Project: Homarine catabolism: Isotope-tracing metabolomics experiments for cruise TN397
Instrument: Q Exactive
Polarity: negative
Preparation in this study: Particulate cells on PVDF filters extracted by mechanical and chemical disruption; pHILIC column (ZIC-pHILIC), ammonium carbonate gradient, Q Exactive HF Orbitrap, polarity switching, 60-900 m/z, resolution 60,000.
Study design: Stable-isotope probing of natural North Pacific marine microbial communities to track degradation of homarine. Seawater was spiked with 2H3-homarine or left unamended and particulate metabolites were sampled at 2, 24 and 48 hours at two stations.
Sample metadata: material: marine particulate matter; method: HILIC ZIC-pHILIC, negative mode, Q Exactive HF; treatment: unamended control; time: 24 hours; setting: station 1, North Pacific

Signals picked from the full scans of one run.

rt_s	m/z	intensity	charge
121	155.035	1.1e5	-
121	210.078	1.0e5	-
121	117.045	8.7e4	-
121	176.082	8.7e4	-
121	122.071	8.5e4	-
121	188.057	7.4e4	-
121	213.044	7.3e4	-
121	239.106	7.2e4	-
121	149.082	6.3e4	-
121	110.024	5.6e4	-
121	199.073	5.3e4	-
122	157.086	1.7e5	-
123	100.984	3.3e5	-
123	134.059	9.9e4	-
123	191.093	7.1e4	-
123	119.035	6.7e4	-
123	131.043	5.5e4	-
123	110.071	5.1e4	-
124	291.109	1.2e5	-
124	134.054	7.5e4	-
124	61.043	7.0e4	-
124	139.050	6.2e4	-
124	100.003	6.0e4	-
124	107.049	5.2e4	-
124	218.905	4.9e4	-
125	169.051	9.3e4	-
125	164.082	8.8e4	-
125	117.091	5.4e4	-
125	96.044	4.8e4	-
126	245.103	1.4e5	-
126	215.620	8.3e4	-
126	112.014	6.8e4	-
126	83.043	5.8e4	-
127	431.244	1.5e5	-
127	199.105	1.4e5	-
127	398.210	8.9e4	-
127	114.935	8.5e4	-
127	122.966	5.0e4	-
128	135.944	3.6e5	-
128	193.108	1.3e5	-
129	215.118	2.6e5	-
129	158.072	8.8e4	-
129	105.055	6.9e4	-
130	116.927	2.4e5	-
130	115.039	1.6e5	-
130	228.070	5.7e4	-
130	148.112	5.6e4	-
130	199.061	1.5e5	-
130	283.119	1.1e5	-
130	121.059	4.9e4	-
130	206.046	4.5e4	-
131	151.039	8.5e4	-
131	174.937	5.7e4	-
132	201.077	1.3e5	-
132	137.046	7.5e4	-
132	120.937	6.9e4	-
132	93.027	6.2e4	-
132	211.074	5.2e4	-
133	293.176	6.3e4	-
133	128.034	5.8e4	-
133	91.956	5.2e4	-
134	93.000	3.5e5	-
134	93.008	2.7e5	-
134	74.990	2.7e5	-
134	92.021	2.1e5	-
134	93.018	2.1e5	-
134	203.093	7.5e4	-
134	94.003	7.4e4	-
134	84.027	7.3e4	-
134	93.019	7.2e4	-
134	150.030	7.1e4	-
134	164.046	6.9e4	-
134	213.089	6.1e4	-
134	155.035	6.1e4	-
134	169.086	5.6e4	-
134	146.054	5.6e4	-
134	96.019	4.7e4	-
135	147.067	3.9e5	-
135	67.029	3.0e5	-
135	121.040	1.9e5	-
135	187.061	1.9e5	-
135	127.050	8.6e4	-
135	122.071	7.0e4	-
135	230.105	6.1e4	-
135	199.073	4.9e4	-
136	143.070	1.5e5	-
136	95.060	7.7e4	-
136	134.059	6.6e4	-
136	115.003	6.6e4	-
136	210.078	4.9e4	-
138	178.026	3.9e5	-
138	357.062	2.2e5	-
138	417.228	1.9e5	-
138	99.044	1.4e5	-
138	173.046	1.2e5	-
138	174.097	1.2e5	-
139	186.113	3.8e5	-
139	129.055	2.4e5	-
139	99.008	1.6e5	-
139	215.100	1.6e5	-
139	182.094	1.6e5	-
139	214.081	1.1e5	-
139	211.097	9.6e4	-
139	199.170	6.9e4	-
139	113.023	6.0e4	-
139	88.047	4.6e4	-
139	61.115	3.1e5	-
139	169.098	1.8e5	-
139	117.018	9.4e4	-
139	90.970	8.6e4	-
139	87.019	8.3e4	-
139	97.963	8.3e4	-
140	61.001	2.3e5	-
140	102.055	2.1e5	-
140	308.048	1.9e5	-
140	136.939	1.1e5	-
140	61.037	7.2e4	-
140	94.037	5.8e4	-
141	196.923	1.5e5	-
141	174.937	8.2e4	-
141	152.985	4.8e4	-
142	61.036	1.1e5	-
142	112.039	7.4e4	-
142	283.638	4.4e4	-
142	137.046	4.1e4	-
143	213.089	8.8e4	-
143	112.051	6.4e4	-
143	151.062	4.7e4	-
143	149.082	4.4e4	-
144	124.990	8.7e4	-
144	101.035	7.5e4	-
144	164.046	6.1e4	-
145	96.941	6.4e4	-
146	116.034	6.3e4	-
146	61.010	5.5e4	-
146	157.011	5.2e4	-
146	115.003	4.7e4	-
146	135.044	4.6e4	-
147	119.035	7.2e4	-
147	115.014	5.3e4	-
147	336.328	5.1e4	-
147	88.039	5.1e4	-
148	96.909	1.1e5	-
148	97.009	9.1e4	-
148	248.766	6.9e4	-
148	211.912	5.8e4	-
149	336.859	5.2e4	-
149	191.056	4.3e4	-
150	95.975	6.0e4	-
151	137.035	3.0e5	-
151	151.050	5.2e4	-
151	152.035	4.3e4	-
152	192.981	4.4e4	-
153	213.088	6.9e4	-
153	127.039	4.9e4	-
153	154.998	4.6e4	-
154	128.034	5.5e4	-
156	61.027	9.7e4	-
156	93.000	6.7e4	-
157	95.060	8.7e4	-
157	116.034	5.3e4	-
158	84.019	1.9e5	-
158	84.027	1.2e5	-
158	94.004	9.4e4	-
158	137.046	9.4e4	-
158	112.039	8.0e4	-
158	97.003	6.1e4	-
158	178.061	5.4e4	-
158	83.043	5.2e4	-
160	169.051	6.7e4	-
160	144.975	6.6e4	-
160	238.128	4.5e4	-
160	123.955	4.0e4	-
162	123.901	5.3e4	-
163	116.933	2.1e5	-
163	160.051	1.6e5	-
163	117.020	1.3e5	-
163	179.057	1.2e5	-
163	147.030	1.2e5	-
163	123.019	1.2e5	-
163	93.020	1.1e5	-
163	164.046	1.1e5	-
163	151.050	9.7e4	-
163	108.044	8.1e4	-
163	204.089	7.8e4	-
163	134.054	6.3e4	-
163	112.014	5.6e4	-
163	207.088	5.1e4	-
163	147.055	5.0e4	-
163	96.909	4.8e4	-
163	200.057	4.5e4	-
163	119.043	4.4e4	-
164	337.906	2.5e5	-
164	339.905	1.0e5	-
165	176.082	7.4e4	-
165	121.059	6.6e4	-
165	229.085	6.0e4	-
165	187.073	5.8e4	-
165	126.030	4.7e4	-
166	121.040	2.3e5	-
